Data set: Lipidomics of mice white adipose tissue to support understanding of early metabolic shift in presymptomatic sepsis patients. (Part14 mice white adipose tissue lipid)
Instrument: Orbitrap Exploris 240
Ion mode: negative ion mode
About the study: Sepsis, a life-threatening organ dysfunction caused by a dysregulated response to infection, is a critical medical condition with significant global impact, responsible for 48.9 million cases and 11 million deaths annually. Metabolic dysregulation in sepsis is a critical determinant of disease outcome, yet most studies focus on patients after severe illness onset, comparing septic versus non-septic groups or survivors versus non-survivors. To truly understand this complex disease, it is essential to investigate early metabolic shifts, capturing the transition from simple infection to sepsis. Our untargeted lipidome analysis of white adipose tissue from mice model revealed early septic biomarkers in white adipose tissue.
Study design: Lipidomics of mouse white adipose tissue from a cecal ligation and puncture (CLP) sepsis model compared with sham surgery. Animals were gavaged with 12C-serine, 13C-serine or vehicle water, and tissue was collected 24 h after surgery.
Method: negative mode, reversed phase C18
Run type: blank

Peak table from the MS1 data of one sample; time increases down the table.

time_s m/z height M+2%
1223 385.880 2.8e4 -
1223 369.127 2.8e4 -
1223 544.861 2.4e4 -
1224 756.821 3.5e4 -
1224 656.813 3.5e4 -
1224 705.821 3.1e4 -
1224 587.827 3.0e4 -
1224 841.797 2.6e4 -
1224 252.997 2.5e4 -
1224 394.175 3.0e4 -
1224 488.886 2.6e4 -
1224 792.787 2.2e4 -
1225 789.790 4.4e4 -
1225 365.140 4.2e4 -
1225 728.828 3.2e4 -
1225 436.895 3.0e4 -
1225 725.877 2.6e4 -
1225 301.863 2.3e4 -
1226 388.891 2.8e4 -
1226 248.969 2.5e4 -
1226 589.841 2.2e4 -
1226 837.784 4.5e4 -
1226 707.845 3.8e4 -
1226 254.917 3.1e4 -
1226 434.891 2.5e4 -
1227 592.853 4.1e4 -
1227 282.941 3.7e4 -
1227 288.859 2.7e4 -
1227 447.918 2.5e4 -
1228 976.764 2.5e4 -
1228 786.791 2.5e4 -
1228 322.904 2.2e4 -
1228 247.983 3.3e4 -
1228 922.818 2.5e4 -
1229 293.885 3.6e4 -
1229 908.778 3.4e4 -
1229 712.840 2.9e4 -
1229 288.936 2.8e4 -
1229 417.899 2.6e4 -
1229 722.785 2.6e4 -
1229 227.967 2.2e4 -
1230 583.118 3.1e4 -
1230 802.817 3.0e4 -
1230 227.931 2.9e4 -
1230 438.874 2.8e4 -
1230 666.060 2.8e4 -
1230 380.159 2.7e4 -
1230 760.838 2.4e4 -
1230 463.896 3.4e4 -
1230 644.852 3.0e4 -
1230 915.801 2.9e4 -
1230 576.864 2.7e4 -
1230 433.128 2.7e4 -
1230 308.907 2.5e4 -
1230 221.903 2.2e4 -
1231 945.825 3.7e4 -
1231 774.800 3.0e4 -
1231 436.895 2.7e4 -
1232 453.925 4.7e4 -
1232 344.135 3.4e4 -
1232 370.886 3.0e4 -
1232 986.794 2.9e4 -
1232 452.003 2.5e4 -
1232 631.823 2.2e4 -
1232 776.813 5.0e4 -
1232 449.855 3.1e4 -
1232 307.922 2.7e4 -
1232 341.109 2.6e4 -
1232 944.810 2.3e4 -
1233 456.878 5.0e4 -
1233 487.306 2.6e4 -
1233 796.815 2.5e4 -
1234 629.828 3.7e4 -
1234 318.952 2.4e4 -
1234 679.819 4.1e4 -
1234 626.798 3.4e4 -
1234 402.885 2.9e4 -
1234 728.826 2.8e4 -
1234 543.162 2.6e4 -
1234 228.846 2.5e4 -
1235 654.799 3.4e4 -
1235 298.156 3.2e4 -
1235 349.912 2.6e4 -
1236 505.137 4.3e4 -
1236 697.816 2.4e4 -
1236 505.880 2.3e4 -
1236 515.132 3.7e4 -
1236 529.869 3.4e4 -
1236 461.116 3.3e4 -
1236 856.768 3.1e4 -
1236 554.891 2.7e4 -
1236 620.845 2.6e4 -
1236 202.073 2.5e4 -
1236 785.773 2.3e4 -
1236 296.951 2.3e4 -
1237 611.832 5.1e4 -
1237 609.558 3.3e4 -
1237 870.805 3.1e4 -
1237 431.929 2.9e4 -
1237 427.862 2.7e4 -
